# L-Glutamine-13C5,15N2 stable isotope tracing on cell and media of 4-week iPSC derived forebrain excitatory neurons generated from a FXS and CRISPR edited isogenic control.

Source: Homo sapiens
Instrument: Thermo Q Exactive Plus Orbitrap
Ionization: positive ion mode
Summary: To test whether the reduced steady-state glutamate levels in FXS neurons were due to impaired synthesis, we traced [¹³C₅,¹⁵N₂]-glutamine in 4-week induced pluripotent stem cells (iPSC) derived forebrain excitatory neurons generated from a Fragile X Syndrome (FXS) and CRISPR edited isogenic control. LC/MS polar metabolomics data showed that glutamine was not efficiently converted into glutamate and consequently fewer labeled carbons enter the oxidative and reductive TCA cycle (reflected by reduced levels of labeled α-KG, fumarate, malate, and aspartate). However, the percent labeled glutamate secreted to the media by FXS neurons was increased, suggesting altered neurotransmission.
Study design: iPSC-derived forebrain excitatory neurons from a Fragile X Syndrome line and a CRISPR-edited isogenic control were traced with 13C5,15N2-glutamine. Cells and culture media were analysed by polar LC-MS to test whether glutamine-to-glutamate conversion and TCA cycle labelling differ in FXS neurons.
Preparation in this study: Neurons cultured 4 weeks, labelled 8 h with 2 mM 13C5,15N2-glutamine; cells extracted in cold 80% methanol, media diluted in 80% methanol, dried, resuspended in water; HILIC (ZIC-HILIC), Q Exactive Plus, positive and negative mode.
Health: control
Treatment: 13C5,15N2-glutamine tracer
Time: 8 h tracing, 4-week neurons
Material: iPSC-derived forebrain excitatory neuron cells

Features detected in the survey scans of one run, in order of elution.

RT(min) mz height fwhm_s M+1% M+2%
11.36 275.091 4.1e4 29 - -
11.36 123.007 3.9e4 35 - -
11.36 250.892 3.7e4 42 - -
11.36 297.242 3.6e4 33 - -
11.36 191.093 3.1e4 10 - -
11.36 115.076 3.1e4 13 - -
11.38 202.922 1.1e5 81 - -
11.38 157.989 5.5e4 36 - -
11.38 144.077 4.8e4 19 - -
11.38 124.004 4.4e4 20 - -
11.38 187.144 4.1e4 36 - -
11.38 91.095 4.0e4 9 - -
11.38 184.108 3.8e4 17 - -
11.41 189.123 5.0e4 44 - -
11.41 198.128 4.7e4 49 - -
11.41 184.133 4.2e4 120 - -
11.41 173.092 3.7e4 83 - -
11.41 170.081 3.6e4 12 - -
11.41 235.081 3.4e4 19 - -
11.43 313.176 3.8e4 10 - -
11.43 181.109 3.6e4 22 - -
11.43 319.133 3.3e4 19 - -
11.45 135.067 5.0e4 15 - -
11.45 175.131 3.4e4 20 - -
11.48 223.169 4.8e4 100 - -
11.48 135.081 3.9e4 15 - -
11.50 292.908 5.2e4 61 - -
11.50 174.149 4.2e4 39 - -
11.50 217.950 3.7e4 23 - -
11.50 105.034 3.3e4 35 - -
11.53 178.086 5.7e4 113 - -
11.53 158.093 4.6e4 71 - -
11.53 206.191 3.6e4 20 - -
11.53 145.170 3.4e4 19 - -
11.53 214.144 3.4e4 19 - -
11.55 87.092 7.3e5 13 - -
11.55 133.097 4.1e5 20 - -
11.55 201.973 6.7e4 87 - -
11.55 323.181 5.8e4 26 - -
11.55 212.033 4.5e4 39 - -
11.55 279.102 4.5e4 38 - -
11.55 600.283 4.3e4 38 - -
11.55 375.937 4.3e4 20 - -
11.55 365.207 3.7e4 30 - -
11.55 166.123 3.7e4 32 - -
11.55 149.096 3.6e4 23 - -
11.55 126.075 3.6e4 13 - -
11.55 168.123 3.5e4 23 - -
11.55 212.106 3.4e4 12 - -
11.55 398.233 2.8e4 13 - -
11.58 140.959 4.2e4 58 - -
11.58 284.961 3.8e4 19 - -
11.58 228.171 3.8e4 20 - -
11.58 172.146 3.4e4 12 - -
11.60 291.640 5.6e4 62 - -
11.60 124.004 3.3e4 22 - -
11.62 221.023 5.1e4 70 - -
11.62 150.066 3.3e4 10 - -
11.65 238.180 3.6e4 33 - -
11.65 75.064 3.2e4 10 - -
11.67 189.135 5.8e4 19 - -
11.67 388.181 3.5e4 9 - -
11.67 153.091 3.2e4 23 - -
11.70 170.097 7.2e4 218 - -
11.70 160.902 4.0e4 46 - -
11.70 192.142 3.1e4 16 - -
11.72 120.973 2.0e5 85 - -
11.72 219.134 7.8e4 36 - -
11.72 293.171 7.0e4 38 - -
11.72 203.956 6.1e4 70 - -
11.72 160.116 4.6e4 51 - -
11.72 326.280 4.3e4 49 - -
11.72 159.100 4.0e4 20 - -
11.72 180.138 3.6e4 19 - -
11.75 195.975 6.1e4 67 - -
11.75 157.989 4.7e4 49 - -
11.75 183.113 4.5e4 42 - -
11.75 254.175 3.9e4 38 - -
11.75 167.090 3.1e4 23 - -
11.77 191.139 2.9e5 35 - -
11.77 222.921 6.5e4 78 - -
11.77 175.123 5.6e4 38 - -
11.77 105.070 4.4e4 62 - -
11.77 272.186 3.9e4 29 - -
11.77 212.165 3.4e4 13 - -
11.79 135.117 3.6e4 32 - -
11.79 184.170 2.9e4 12 - -
11.82 161.999 5.1e4 77 - -
11.82 241.180 4.4e4 26 - -
11.82 191.180 4.2e4 62 - -
11.82 274.057 4.1e4 28 - -
11.82 191.093 3.1e4 7 - -
11.84 226.937 1.3e5 71 - -
11.84 234.918 9.9e4 75 - -
11.84 219.989 6.5e4 67 - -
11.84 162.929 6.2e4 87 - -
11.84 265.176 5.7e4 16 - -
11.84 280.984 5.2e4 65 - -
11.84 75.058 4.8e4 13 - -
11.84 209.190 3.7e4 19 - -
11.84 429.279 3.5e4 20 - -
11.87 353.192 2.4e5 23 - -
11.87 157.170 6.9e4 68 - -
11.87 280.169 4.7e4 22 - -
11.87 199.015 4.2e4 29 - -
11.89 192.138 3.7e4 52 - -
11.89 150.078 3.5e4 16 - -
11.91 96.081 7.2e5 239 - -
11.91 164.107 6.4e4 70 - -
11.91 374.903 6.2e4 52 - -
11.91 133.076 3.6e4 17 - -
11.91 185.165 3.5e4 68 - -
11.91 145.170 3.4e4 10 - -
11.91 115.076 3.4e4 17 - -
11.94 75.064 3.6e4 10 - -
11.94 212.106 3.5e4 19 - -
11.94 105.034 3.3e4 12 - -
11.94 183.102 3.1e4 13 - -
11.96 186.944 2.8e5 83 - -
11.96 85.040 4.6e4 29 - -
11.96 176.092 4.6e4 17 - -
11.96 114.105 4.3e4 28 - -
11.96 186.124 4.1e4 48 - -
11.96 268.893 3.9e4 30 - -
11.96 105.103 3.9e4 10 - -
11.96 162.097 3.8e4 13 - -
11.96 314.269 3.5e4 6 - -
11.99 197.009 8.3e4 85 - -
11.99 309.227 5.5e4 35 - -
11.99 195.138 4.3e4 36 - -
11.99 120.102 4.3e4 17 - -
11.99 214.253 3.1e4 13 - -
12.01 166.065 2.0e5 142 - -
12.01 137.984 1.4e5 94 - -
12.01 168.946 9.0e4 84 - -
12.01 202.918 7.3e4 75 - -
12.01 78.956 5.2e4 85 - -
12.01 708.511 4.7e4 122 - -
12.01 88.079 4.2e4 7 - -
12.01 206.191 3.7e4 22 - -
12.03 122.007 2.4e5 91 - -
12.03 165.077 5.6e4 45 - -
12.03 113.060 4.8e4 19 - -
12.06 139.123 7.4e5 6 - -
12.06 144.928 3.3e5 85 - -
12.06 173.165 4.9e4 71 - -
12.06 96.958 4.3e4 38 - -
12.06 112.062 3.2e4 17 - -
12.08 181.031 1.1e5 88 - -
12.08 151.035 6.1e4 40 - -
12.08 200.128 5.7e4 98 - -
12.08 111.075 3.9e4 17 - -
12.08 214.217 3.2e4 7 - -
12.11 91.095 5.1e4 55 - -
12.11 161.092 4.9e4 27 - -
12.13 212.212 6.6e4 39 - -
12.13 185.165 5.0e4 14 - -
12.13 145.934 4.9e4 90 - -
12.13 250.892 4.6e4 14 - -
12.13 168.123 4.4e4 19 - -
12.13 136.112 3.7e4 36 - -
12.15 75.100 5.3e5 271 - -
12.15 217.191 5.9e4 22 - -
12.15 183.113 5.7e4 19 - -
12.15 83.050 5.7e4 65 - -
12.15 180.113 4.6e4 24 - -
12.15 182.024 3.9e4 55 - -
12.15 230.175 3.6e4 10 - -
12.15 141.077 3.3e4 7 - -
12.18 251.178 1.7e5 30 - -
12.18 135.067 5.1e4 33 - -
12.18 194.154 4.9e4 14 - -
12.18 177.114 4.8e4 26 - -
12.18 275.090 4.3e4 12 - -
12.18 200.165 4.2e4 55 - -
12.18 238.180 4.0e4 24 - -
12.18 326.280 3.7e4 13 - -
12.20 274.145 2.1e5 23 - -
12.20 82.014 8.5e4 108 - -
12.20 235.090 8.5e4 19 - -
12.20 213.108 5.8e4 10 - -
12.20 172.112 5.6e4 100 - -
12.20 107.071 4.6e4 64 - -
12.20 314.269 4.3e4 9 - -
12.20 279.102 4.1e4 30 - -
12.20 401.088 3.9e4 10 - -
12.23 96.081 7.5e5 60 - -
12.23 115.095 2.1e5 32 - -
12.23 251.139 1.2e5 10 - -
12.23 160.181 6.7e4 79 - -
12.23 251.119 6.4e4 6 - -
12.23 277.175 6.1e4 16 - -
12.23 329.099 5.5e4 16 - -
12.23 111.044 4.9e4 87 - -
12.25 251.174 4.6e5 29 - -
12.25 355.134 1.8e5 23 - -
12.25 273.130 1.7e5 16 - -
12.25 335.104 9.8e4 17 - -
12.25 251.032 7.0e4 26 - -
12.25 153.066 6.9e4 59 - -
